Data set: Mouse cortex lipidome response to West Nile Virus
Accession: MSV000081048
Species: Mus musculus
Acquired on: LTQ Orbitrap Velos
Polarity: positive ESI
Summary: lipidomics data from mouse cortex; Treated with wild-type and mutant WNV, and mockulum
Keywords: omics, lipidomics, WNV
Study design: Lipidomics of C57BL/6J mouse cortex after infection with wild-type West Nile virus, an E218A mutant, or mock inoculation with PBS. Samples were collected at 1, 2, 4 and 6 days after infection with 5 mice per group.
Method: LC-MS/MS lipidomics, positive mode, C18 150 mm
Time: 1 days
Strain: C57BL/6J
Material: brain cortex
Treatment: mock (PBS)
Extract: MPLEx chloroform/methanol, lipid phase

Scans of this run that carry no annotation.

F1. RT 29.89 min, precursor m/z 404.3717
vs >50%: [330.2171]
s 15-50%: [136.9245	387.3377]
m 4-15%: [321.2391	329.1923	369.3293	386.3644]

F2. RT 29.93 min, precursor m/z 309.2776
vs >50%: [123.1277	135.0354	137.0266	151.1086	217.2506	219.1953	237.2556	275.3353	293.2953	309.2741]
s 15-50%: [109.1392	111.0662	119.0987	121.1412	125.1051	127.0146	133.0466	147.1864	149.0614	153.1888	155.0053	161.0374	165.1362	177.1144	179.1353	207.1522	235.2024	239.2788	273.1634]
m 4-15%: [105.1040	189.1590	191.1756	203.2388	247.3097	263.1971	291.3378]

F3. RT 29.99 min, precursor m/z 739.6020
vs >50%: [599.6518	642.6840	722.4572]
s 15-50%: [381.3046	457.5384	564.2869	577.5677	653.9288	655.2849	666.9910	681.3389	685.1768	695.6426	697.2399	723.4994]
m 4-15%: [184.0336	219.1133	256.2370	337.1398	415.9250	436.2550	437.1365	482.2276	484.1977	499.7220	539.4636	549.2670	560.6825	580.3203	620.4657	674.5234	679.1562	696.4008	698.3101	730.7772	735.6356]

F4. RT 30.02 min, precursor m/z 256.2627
vs >50%: [88.0982	102.0882	238.1679]
s 15-50%: [130.1313	144.1355	198.1509	200.1668	214.1722	220.1709	239.2171]
m 4-15%: [111.0782	115.0580	116.0813	137.1172	158.1207	158.9514	162.1756	164.9567	172.1464	182.1236	199.0457	237.1671]

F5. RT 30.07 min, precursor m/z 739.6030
vs >50%: [641.6211	665.4020	721.6099	722.4886]
s 15-50%: [228.2347	255.3152	361.1617	385.3008	399.3514	419.3687	431.1180	441.4826	458.3080	472.5091	473.3304	617.2325	619.5469	634.3641	653.5839	660.5537	666.3981	679.7096	695.1116	697.0015	697.6448	703.4524	709.1626	730.5945]
m 4-15%: [269.0441	421.3046	455.3677	571.0233	572.5114	637.4811	654.2289	720.3916]

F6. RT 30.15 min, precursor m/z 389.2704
vs >50%: [373.2003]
s 15-50%: [206.0022	306.1787	307.1420]
m 4-15%: [170.0240	171.0551	206.9886	372.2146]

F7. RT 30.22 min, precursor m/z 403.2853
vs >50%: [320.2067	386.2664]
s 15-50%: [206.0268]
m 4-15%: [170.0623	198.1535	200.2212	329.2350]

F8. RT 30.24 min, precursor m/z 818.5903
vs >50%: [633.6413	800.6543]
s 15-50%: [677.5013	695.5092	775.4907	801.7141]
m 4-15%: [338.1809	550.1873	591.5383	720.4960	730.2334	731.5623	733.2842	744.6992	757.8091	759.5073	768.6565	772.5081	774.5096	782.5404	787.9087]

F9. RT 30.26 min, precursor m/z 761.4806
vs >50%: [184.0178	219.0895]
s 15-50%: [281.1020	576.4070	603.9504	620.6602	632.0490	660.5426	676.4781	688.4904	716.4673	743.7002	744.6034]
m 4-15%: [185.0463	255.1429	282.0750	341.1757	505.4270	506.2867	522.7347	548.0682	565.4182	573.5363	604.5546	605.5631	607.5452	663.6606	681.8483	687.4139	698.3555	701.4020	703.4824	717.7106	725.3704	742.6899	752.4709]

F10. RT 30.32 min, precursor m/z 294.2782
vs >50%: [276.1629	277.1994]
s 15-50%: [196.2132	210.2159	259.3004]
m 4-15%: [123.1017	149.1122	151.0859	163.0432	165.0625	170.1197	182.2263	193.0986	198.1540	203.1867	212.1302	245.2991	247.2076	265.2412]

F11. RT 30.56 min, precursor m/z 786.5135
vs >50%: [184.1363	562.4561	645.6660	663.5007	727.7462	742.2640	743.4608	768.6604]
s 15-50%: [239.0934	312.3203	338.1502	353.1385	383.1642	433.4396	502.2313	520.3024	548.3787	593.2626	601.7872	614.5720	633.3335	655.5764	686.3397	688.6230	699.5381	701.3171	710.5300	716.1464	726.6003	729.1992	730.7761	744.1281	744.7744	750.4847	751.7352	780.5137]

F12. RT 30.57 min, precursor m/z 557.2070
vs >50%: [540.1270]
m 4-15%: [183.0895	339.9298]

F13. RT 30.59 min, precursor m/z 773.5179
vs >50%: [730.3605]
s 15-50%: [675.6394]
m 4-15%: [219.1754	225.2784	548.4156	549.3846	632.6300	715.3802	728.2358	756.4449]

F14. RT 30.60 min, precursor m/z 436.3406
vs >50%: [98.9840	235.0802	236.0834	418.2866]
s 15-50%: [180.0383	337.2300]
m 4-15%: [128.9537	149.0228	181.0425	206.0542	207.0558	224.0658	251.0462	398.3247	419.2711]

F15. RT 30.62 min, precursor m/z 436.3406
vs >50%: [391.2827	418.2447]
m 4-15%: [322.8704	323.8634	324.9566	419.3814]

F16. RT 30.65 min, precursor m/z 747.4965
vs >50%: [184.0729	219.1738	220.1771	747.4885]
s 15-50%: [221.1802	649.5144]
m 4-15%: [163.1113	164.1151	463.2195	627.5354]

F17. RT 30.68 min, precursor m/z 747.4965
vs >50%: [649.5596]
s 15-50%: [219.0674	220.1633	729.7515	730.4247]
m 4-15%: [184.0313	203.1139	221.1853	463.2250	464.2030	465.2725	604.5079	606.6143	673.7986	674.4861	689.3228	691.5933	728.6624]

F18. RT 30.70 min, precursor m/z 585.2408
vs >50%: [521.4530	576.6434]
s 15-50%: [522.5334	539.4395	540.4294	566.8227	567.5527	568.4135]
m 4-15%: [195.0987	312.1615	316.3363	339.4186	341.2469	356.1167	357.0370	371.1938	372.2513	381.3753	385.2669	387.0929	391.3748	413.7803	431.5290	438.1911	449.5209	465.3125	467.2175	468.4845	472.3815	475.4859	499.9790	507.6576	525.5815	527.3313	535.2119	549.3175]

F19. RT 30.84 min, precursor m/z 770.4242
vs >50%: [727.3805]
s 15-50%: [548.3579	629.4042]
m 4-15%: [205.9668	223.0182	647.4111	753.4747]

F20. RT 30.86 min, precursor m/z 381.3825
vs >50%: [363.3312]
s 15-50%: [309.2313]
m 4-15%: [143.0526	179.0749	253.2843	293.2735	345.3490	364.3339]

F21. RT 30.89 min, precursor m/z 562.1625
vs >50%: [361.2062	543.4751]
s 15-50%: [334.3077	362.1686	502.4959	503.4877	544.4572	545.3049]
m 4-15%: [193.9895	219.0637	265.1401	270.1914	277.1214	282.0998	305.2115	341.2901	363.1549	390.3304	432.2849	444.3303	468.4279	473.4027	474.3726	488.4093	498.6021	499.4505	501.6819	504.5087	506.3698	516.5621	517.5538	518.4778	526.4893	530.6671	553.4368]

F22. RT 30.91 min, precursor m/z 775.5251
vs >50%: [634.5543	732.4860]
s 15-50%: [491.2887	599.4702	677.6047	757.5884]
m 4-15%: [209.2682	226.1177	313.0159	344.2725	371.3771	390.0925	443.9258	469.2719	490.5797	495.4306	550.3156	551.4049	564.5658	567.6860	572.2638	578.0482	601.2491	632.6011	652.5685	692.6028	693.3022	715.3521	716.5377	717.7057	719.3418	731.4056	739.6910	756.5305	758.2545	760.6914]

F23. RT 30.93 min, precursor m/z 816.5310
vs >50%: [798.5415]
s 15-50%: [780.5358]
m 4-15%: [631.6023	639.5519	657.4889	675.6223	716.5789	729.5082	737.5585	755.6157	757.5486	799.2506]

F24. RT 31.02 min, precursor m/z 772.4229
vs >50%: [729.3422]
s 15-50%: [548.3782	631.4431]
m 4-15%: [225.1017	341.4113	649.5007	728.4233	755.4623]

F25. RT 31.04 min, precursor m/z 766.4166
vs >50%: [625.4931	748.4878	766.4128]
s 15-50%: [496.2989	624.4531	651.5250	668.5782	749.5530]
m 4-15%: [183.9668	341.3139	375.1913	392.3040	482.1441	548.2181	581.5463	607.4890	623.5939	667.6893	707.5247	723.4510	730.4191	734.4823	747.6135]

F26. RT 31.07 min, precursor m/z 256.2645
vs >50%: [88.0378	238.2444	239.2484]
s 15-50%: [97.0933	116.1576	128.0549	130.1349	135.0363	139.0720	142.1860	164.1726	191.0272	196.0747	197.0836	214.1247	220.1543]
m 4-15%: [69.0965	71.0815	81.0014	100.1085	163.1995	167.0553	172.0585	177.0472	198.2256	199.0177	203.1299	221.0847]

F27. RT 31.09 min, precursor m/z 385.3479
vs >50%: [367.3372	368.3703]
m 4-15%: [110.1032	173.1833	202.9457	207.1109	213.0511	219.2070	231.2274	233.1974	255.2023	259.2098	271.1829	303.1992	310.3664	323.2516	338.2948	339.3936	341.2593	369.2076]

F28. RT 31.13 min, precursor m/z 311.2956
vs >50%: [240.1738	258.1834]
s 15-50%: [239.1891	257.1781]
m 4-15%: [220.1016	222.1951	238.1830	256.2297	295.2580]

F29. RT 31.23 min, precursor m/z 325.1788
vs >50%: [289.2213	307.2449]
s 15-50%: [290.3355	308.2414]
m 4-15%: [137.0647	153.1863	156.2019	165.1587	177.1166	179.1759	184.1429	198.1326	199.1571	213.1632	226.1662	240.1259	254.1434	269.1472	281.2543]

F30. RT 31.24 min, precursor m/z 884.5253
vs >50%: [184.0729]
s 15-50%: [341.3039	797.5047]
m 4-15%: [131.0856	185.0768	186.0156	421.1975	465.3572	600.2317	699.5194	701.4772	796.4467]

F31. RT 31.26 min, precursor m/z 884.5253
vs >50%: [797.4755	866.4969	884.5382]
s 15-50%: [699.5111	825.5524]
m 4-15%: [341.3329	552.4703	600.3734	650.4133	663.6350	681.5608	701.5131	743.5785	796.5067	848.5701]

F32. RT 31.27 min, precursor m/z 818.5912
vs >50%: [184.0728]
s 15-50%: [635.4611	677.4722]
m 4-15%: [341.3038	633.5799	659.4527	695.4811	775.4484]

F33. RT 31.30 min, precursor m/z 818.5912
vs >50%: [677.4908	695.5372	759.5461	775.5167	800.6526]
s 15-50%: [633.5655	731.5576]
m 4-15%: [399.4443	457.9159	460.5434	464.4511	513.3430	534.3020	537.3821	541.3820	550.7425	552.2755	553.2656	578.4387	624.6422	659.6713	703.7118	720.6072	735.7578	757.5575	774.2028	776.2544	782.6968	786.6285	790.9847	796.0248	801.6794	809.5704]

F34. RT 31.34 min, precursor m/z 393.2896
vs >50%: [375.3811]
s 15-50%: [148.9946	150.0641	151.0152	154.9350	278.9763	280.1960	281.0922	337.2185]
m 4-15%: [114.0683	163.0727	166.9576	167.9467	169.0558	187.1164	219.1689	227.0902	236.0822	239.2839	277.0909	295.3484	302.1116	303.9326	310.2714	319.2051	327.0907	329.1682	333.1932	334.0944	338.3251	347.2913	352.3038	357.4337	361.2958	365.3837	376.3090]

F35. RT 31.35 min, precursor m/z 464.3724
vs >50%: [164.0066	180.0252	181.0333]
s 15-50%: [138.9986	165.0020	171.1373]
m 4-15%: [122.9800	124.9998	140.9901	162.0088	184.0725	235.0801	292.2993	310.3109	329.2415	407.2476	446.3191	447.2961]

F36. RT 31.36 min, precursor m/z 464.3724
vs >50%: [446.2609	447.2726]
s 15-50%: [180.0021]
m 4-15%: [163.9998	170.9859	180.9834	311.2557	329.2381	330.2980	382.3398	392.0940	403.2581	404.1399	406.3374	407.3982	408.4199	419.4461	420.3486	421.3499	422.3144	423.1682	429.3293	448.3536]

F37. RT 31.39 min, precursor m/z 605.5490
vs >50%: [265.1812	267.2336]
s 15-50%: [247.2327	321.2645	531.5408]
m 4-15%: [135.1313	149.0442	165.1652	179.1776	249.2471	293.3262	323.2581	339.2353	341.3365	549.4884	587.5137]

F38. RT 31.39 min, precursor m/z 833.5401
vs >50%: [184.0728]
s 15-50%: [746.4786]
m 4-15%: [146.9818	185.0768	219.1740	341.3045	342.3060	650.5240	692.4445]

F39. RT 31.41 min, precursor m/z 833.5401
vs >50%: [774.5087	790.4612	815.4955]
s 15-50%: [648.5547	692.5942	704.5397	735.4913	746.5690	816.3442]
m 4-15%: [184.0622	342.3894	355.0217	486.1681	496.3416	497.3853	503.4931	524.3133	526.3281	527.6290	548.4620	549.2759	575.7781	615.7726	657.7843	674.5527	677.6055	710.5156	733.5078	745.4821	747.6417	760.2501	775.2501	783.5441	797.5839	799.8806	801.5237]

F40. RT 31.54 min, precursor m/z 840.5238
vs >50%: [207.9974]
s 15-50%: [120.9658	184.0729	341.3038	633.5795]
m 4-15%: [95.0849	655.5604	681.5053	699.5098]
